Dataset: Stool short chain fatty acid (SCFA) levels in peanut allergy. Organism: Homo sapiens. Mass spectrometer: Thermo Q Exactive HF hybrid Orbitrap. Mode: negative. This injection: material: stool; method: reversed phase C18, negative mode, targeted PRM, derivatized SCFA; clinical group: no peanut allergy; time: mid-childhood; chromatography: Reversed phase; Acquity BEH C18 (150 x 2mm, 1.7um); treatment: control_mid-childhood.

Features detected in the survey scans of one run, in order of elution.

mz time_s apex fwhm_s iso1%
160.841 282 5.1e3 7 -
227.912 282 4.9e3 3 -
442.894 282 4.8e3 2 -
169.050 282 5.7e3 8 -
215.092 282 5.4e3 10 -
255.922 282 4.9e3 3 -
180.923 283 6.7e3 11 -
216.909 283 5.9e3 7 -
299.841 283 5.1e3 9 -
159.085 283 4.2e3 2 -
196.946 283 1.6e4 4 -
235.990 283 1.6e4 3 -
285.927 283 6.2e3 50 -
317.945 283 5.9e3 10 -
391.888 283 4.2e3 3 -
254.078 283 7.8e3 3 -
244.960 283 6.3e3 9 -
216.013 283 5.1e3 2 -
159.886 283 4.8e3 2 -
171.102 283 4.0e3 2 -
171.019 283 6.1e3 9 -
328.973 283 5.5e3 4 -
432.981 284 1.5e4 3 -
327.859 284 4.9e3 2 -
159.964 284 4.5e3 2 -
430.984 284 1.1e4 3 -
397.004 284 1.0e4 3 -
300.066 284 5.9e3 5 -
218.970 284 5.7e3 7 -
303.932 284 5.3e3 3 -
181.154 284 2.8e4 4 -
425.132 284 1.8e4 4 -
368.090 284 1.4e4 5 -
218.982 284 1.4e4 41 -
434.978 284 1.1e4 2 -
395.007 284 9.4e3 4 -
195.924 284 5.8e3 14 -
208.973 284 4.3e3 5 -
251.078 285 2.0e4 4 -
353.857 285 7.4e3 3 -
279.043 285 6.4e3 3 -
346.035 285 5.2e3 3 -
157.871 285 1.0e4 15 -
365.071 285 7.6e3 4 -
322.914 285 7.1e3 29 -
308.029 285 7.1e3 4 -
333.838 285 6.4e3 5 -
311.934 285 5.3e3 8 -
160.914 285 4.7e3 7 -
266.873 285 4.4e3 2 -
354.974 285 2.0e4 4 -
160.039 285 1.0e4 3 -
236.759 285 1.0e4 19 -
346.027 285 9.9e3 3 -
422.962 285 9.7e3 4 -
268.011 285 5.9e3 2 -
180.912 285 3.9e3 3 -
273.048 286 2.6e4 4 -
308.940 286 9.5e3 4 -
180.930 286 7.5e3 10 -
289.885 286 5.9e3 5 -
185.006 286 5.5e3 21 -
203.844 286 4.9e3 2 -
160.841 286 4.7e3 4 -
401.925 286 4.3e3 3 -
162.981 286 4.1e3 6 -
246.028 286 2.6e4 4 -
306.943 286 1.6e4 4 -
166.926 286 7.5e3 9 -
199.804 286 6.4e3 3 -
239.128 286 6.3e3 5 -
226.897 286 5.2e3 8 -
252.883 286 5.2e3 7 -
294.985 286 5.0e3 3 -
247.885 286 4.6e3 10 -
174.001 286 4.6e3 4 -
427.147 286 1.7e4 4 -
235.990 286 1.5e4 6 -
211.049 286 8.6e3 4 -
248.025 286 8.4e3 4 -
267.046 286 5.6e3 16 -
187.894 286 4.7e3 5 -
211.908 286 4.6e3 4 -
162.838 286 4.1e3 3 -
174.996 287 7.6e3 38 -
353.856 287 7.3e3 3 -
207.984 287 7.2e3 4 -
150.946 287 7.2e3 25 -
172.982 287 4.2e3 5 -
343.893 287 6.4e3 33 -
268.094 287 5.7e3 2 -
164.034 287 5.6e3 3 -
255.861 287 5.2e3 4 -
222.899 287 5.0e3 3 -
320.886 287 4.8e3 4 -
187.934 287 4.6e3 2 -
216.013 287 7.6e3 2 -
455.242 287 6.3e3 1 -
169.050 287 5.5e3 57 -
382.838 287 5.1e3 6 -
